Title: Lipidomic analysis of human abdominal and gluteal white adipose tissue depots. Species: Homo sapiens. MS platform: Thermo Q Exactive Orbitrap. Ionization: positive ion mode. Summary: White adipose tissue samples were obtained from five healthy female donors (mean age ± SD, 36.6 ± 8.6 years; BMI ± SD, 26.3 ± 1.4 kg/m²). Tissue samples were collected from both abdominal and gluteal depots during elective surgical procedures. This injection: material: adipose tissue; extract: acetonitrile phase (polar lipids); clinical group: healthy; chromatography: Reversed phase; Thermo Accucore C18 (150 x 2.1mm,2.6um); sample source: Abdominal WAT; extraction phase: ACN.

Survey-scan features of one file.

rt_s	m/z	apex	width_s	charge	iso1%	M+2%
1736	264.853	6.1e4	21	-	-	-
1739	563.823	1.2e5	626	-	-	-
1739	688.522	7.0e4	24	-	-	-
1739	342.264	5.7e4	24	-	-	-
1741	836.734	1.3e5	1224	-	-	-
1741	724.610	7.3e4	138	-	-	-
1741	593.599	6.8e4	21	-	-	-
1741	269.137	6.3e4	112	-	-	-
1741	846.756	5.5e4	19	-	-	-
1741	659.514	5.3e4	19	-	-	-
1744	876.738	7.0e4	56	-	-	-
1744	693.839	6.3e4	24	-	-	-
1744	585.477	5.6e4	13	-	-	-
1747	493.123	6.7e4	16	-	-	-
1747	500.396	6.3e4	32	-	-	-
1749	565.820	8.2e4	411	-	-	-
1749	523.473	8.0e4	403	-	-	-
1749	687.203	6.8e4	37	-	-	-
1749	362.291	6.2e4	77	-	-	-
1749	797.743	5.9e4	35	-	-	-
1752	586.542	3.2e5	1057	-	-	-
1752	341.269	5.5e4	29	-	-	-
1755	684.614	6.4e4	43	-	-	-
1755	385.179	6.4e4	43	-	-	-
1755	643.836	5.9e4	53	-	-	-
1757	314.147	2.4e5	728	-	-	-
1757	288.956	9.7e4	446	-	-	-
1757	549.489	9.3e4	653	-	-	-
1757	633.807	7.5e4	159	-	-	-
1757	352.247	7.5e4	29	-	-	-
1760	286.959	2.8e5	366	-	-	-
1760	369.888	1.9e5	1097	-	-	-
1760	371.327	8.6e4	337	-	-	-
1763	315.254	1.1e5	510	-	-	-
1763	908.791	8.7e4	273	-	-	-
1763	904.763	8.5e4	589	-	-	-
1763	439.151	7.5e4	80	-	-	-
1763	341.094	7.3e4	43	-	-	-
1763	473.325	7.2e4	32	-	-	-
1765	536.804	1.4e5	395	-	-	-
1765	371.102	9.3e4	533	-	-	-
1765	367.247	7.3e4	117	-	-	-
1765	333.335	6.9e4	40	-	-	-
1765	537.168	6.7e4	32	-	-	-
1765	299.186	5.8e4	43	-	-	-
1768	402.825	1.7e5	377	-	-	-
1768	604.791	1.2e5	369	-	-	-
1768	837.738	8.5e4	43	-	-	-
1768	252.204	7.3e4	247	-	-	-
1768	808.753	7.1e4	56	-	-	-
1768	450.359	7.0e4	29	-	-	-
1768	371.885	6.9e4	231	-	-	-
1768	882.764	5.5e4	21	-	-	-
1771	341.306	2.4e5	1660	-	-	-
1771	377.327	1.2e5	1194	-	-	-
1771	742.763	9.8e4	268	-	-	-
1771	544.424	9.5e4	32	-	-	-
1771	317.116	7.8e4	128	-	-	-
1771	518.884	6.7e4	21	-	-	-
1771	313.163	6.4e4	21	-	-	-
1771	486.380	5.2e4	11	-	-	-
1773	571.461	1.4e5	853	-	-	-
1773	454.293	1.2e5	1304	-	-	-
1773	559.517	7.5e4	69	-	-	-
1773	267.232	7.3e4	111	-	-	-
1773	846.486	6.6e4	40	-	-	-
1773	305.174	6.2e4	32	-	-	-
1776	433.332	1.4e5	725	-	-	-
1776	672.779	1.2e5	321	-	-	-
1776	701.795	6.2e4	32	-	-	-
1779	551.504	1.9e5	784	-	-	-
1779	268.212	1.1e5	1283	-	-	-
1779	810.753	7.5e4	188	-	-	-
1784	319.285	1.2e5	882	-	-	-
1784	575.848	9.2e4	273	-	-	-
1784	672.527	7.1e4	93	-	-	-
1784	310.238	6.7e4	69	-	-	-
1787	259.191	1.5e5	669	-	-	-
1787	606.788	1.2e5	353	-	-	-
1787	358.201	6.6e4	21	-	-	-
1787	693.838	6.5e4	24	-	-	-
1787	835.772	5.9e4	43	-	-	-
1789	412.854	3.6e5	544	-	-	-
1789	541.451	8.2e4	648	-	-	-
1789	537.396	5.6e4	29	-	-	-
1792	329.160	6.5e4	27	-	-	-
1795	767.785	7.4e4	266	-	-	-
1795	283.153	7.2e4	29	-	-	-
1795	271.116	6.7e4	135	-	-	-
1797	337.235	1.1e5	1189	-	-	-
1797	855.742	9.1e4	313	-	-	-
1797	325.238	9.0e4	810	-	-	-
1797	328.257	7.3e4	157	-	-	-
1797	450.359	6.4e4	16	-	-	-
1797	414.851	5.9e4	29	-	-	-
1803	644.495	1.4e5	866	-	-	-
1803	352.247	6.8e4	16	-	-	-
1803	464.359	6.8e4	50	-	-	-
1803	272.223	6.0e4	21	-	-	-
1805	439.383	1.4e5	1347	-	-	-
1808	643.836	7.8e4	61	-	-	-
1808	475.416	6.8e4	40	-	-	-
1808	638.310	6.8e4	53	-	-	-
1808	601.472	6.7e4	13	-	-	-
1811	344.866	1.8e5	430	-	-	-
1811	328.012	1.5e5	568	-	-	-
1811	285.243	1.3e5	1280	-	-	-
1811	554.463	8.0e4	48	-	-	-
1811	537.168	5.5e4	21	-	-	-
1813	370.129	1.8e5	733	-	-	-
1813	461.366	5.6e4	19	-	-	-
1816	425.366	1.2e5	800	-	-	-
1816	279.181	9.4e4	1086	-	-	-
1816	373.296	7.2e4	133	-	-	-
1816	752.641	6.3e4	53	-	-	-
1818	832.242	7.2e4	122	-	-	-
1818	311.127	6.6e4	24	-	-	-
1821	351.253	7.3e4	252	-	-	-
1824	559.517	6.6e4	29	-	-	-
1824	808.752	6.6e4	16	-	-	-
1824	701.255	6.5e4	40	-	-	-
1826	369.264	6.8e4	13	-	-	-
1826	352.247	5.8e4	13	-	-	-
1829	363.172	7.1e4	88	-	-	-
1829	500.907	7.0e4	13	-	-	-
1829	1022.745	6.8e4	61	-	-	-
1829	532.900	6.7e4	37	-	-	-
1829	341.094	5.9e4	40	-	-	-
1832	699.797	9.1e4	456	-	-	-
1834	453.326	1.8e5	1173	-	-	-
1834	647.385	1.3e5	778	-	-	-
1834	336.239	6.4e4	34	-	-	-
1837	415.273	3.2e5	709	-	-	-
1837	350.327	1.6e5	1352	-	-	-
1837	353.231	7.7e4	72	-	-	-
1840	537.396	6.5e4	27	-	-	-
1840	439.151	6.5e4	16	-	-	-
1840	475.415	5.6e4	19	-	-	-
1842	505.864	2.7e5	994	-	-	-
1842	281.212	7.5e4	178	-	-	-
1842	537.167	6.1e4	16	-	-	-
1845	447.279	2.9e5	880	-	-	-
1845	251.164	9.1e4	781	-	-	-
1845	448.351	8.8e4	507	-	-	-
1848	273.185	2.3e5	581	-	-	-
1848	289.274	1.2e5	829	-	-	-
1848	469.394	1.2e5	1261	-	-	-
1848	258.136	1.0e5	619	-	-	-
1848	544.424	8.9e4	45	-	-	-
1848	876.738	8.6e4	188	-	-	-
1848	908.791	8.4e4	82	-	-	-
1848	531.409	6.4e4	72	-	-	-
1848	486.380	6.1e4	29	-	-	-
1848	362.291	6.1e4	24	-	-	-
1848	315.179	6.1e4	24	-	-	-
1848	303.290	6.0e4	11	-	-	-
1850	470.334	9.2e4	626	-	-	-
1850	381.226	9.1e4	475	-	-	-
1850	497.832	7.1e4	69	-	-	-
1850	633.807	6.8e4	53	-	-	-
1850	687.203	6.5e4	32	-	-	-
1853	261.077	1.7e5	316	-	-	-
1853	359.859	6.5e4	69	-	-	-
1853	295.213	6.5e4	50	-	-	-
1856	255.232	2.0e5	906	-	-	-
1858	265.217	1.4e5	837	-	-	-
1858	371.885	6.3e4	61	-	-	-
1858	493.123	6.1e4	29	-	-	-
1858	643.837	5.9e4	13	-	-	-
1861	268.199	1.2e5	1226	-	-	-
1861	557.446	9.4e4	752	-	-	-
1861	835.773	7.4e4	42	-	-	-
1861	680.584	6.7e4	93	-	-	-
1861	252.204	6.3e4	42	-	-	-
1864	548.829	2.6e5	313	-	-	-
1864	684.804	1.9e5	268	-	-	-
1864	832.242	6.9e4	16	-	-	-
1866	659.288	1.6e5	345	-	-	-
1866	376.270	1.4e5	661	-	-	-
1866	522.386	1.0e5	334	-	-	-
1866	500.907	7.5e4	21	-	-	-
1869	312.363	6.2e5	1315	-	-	-
1869	838.750	1.7e5	1119	-	-	-
1869	284.994	1.5e5	332	-	-	-
1869	888.767	1.4e5	220	-	-	-
1869	891.785	1.3e5	685	-	-	-
1869	257.100	9.4e4	816	-	-	-
1869	439.151	7.0e4	40	-	-	-
1869	352.247	6.9e4	27	-	-	-
1869	427.246	6.7e4	21	-	-	-
1872	646.381	3.3e5	792	-	-	-
1872	335.257	7.7e4	361	-	-	-
1872	701.256	6.3e4	13	-	-	-
1872	297.207	6.2e4	16	-	-	-
1874	672.526	6.9e4	61	-	-	-
1877	286.908	8.0e4	236	-	-	-
1877	385.179	6.0e4	21	-	-	-
1879	284.911	2.4e5	563	-	-	-
1879	455.314	1.5e5	648	-	-	-
1879	736.863	6.4e4	42	-	-	-
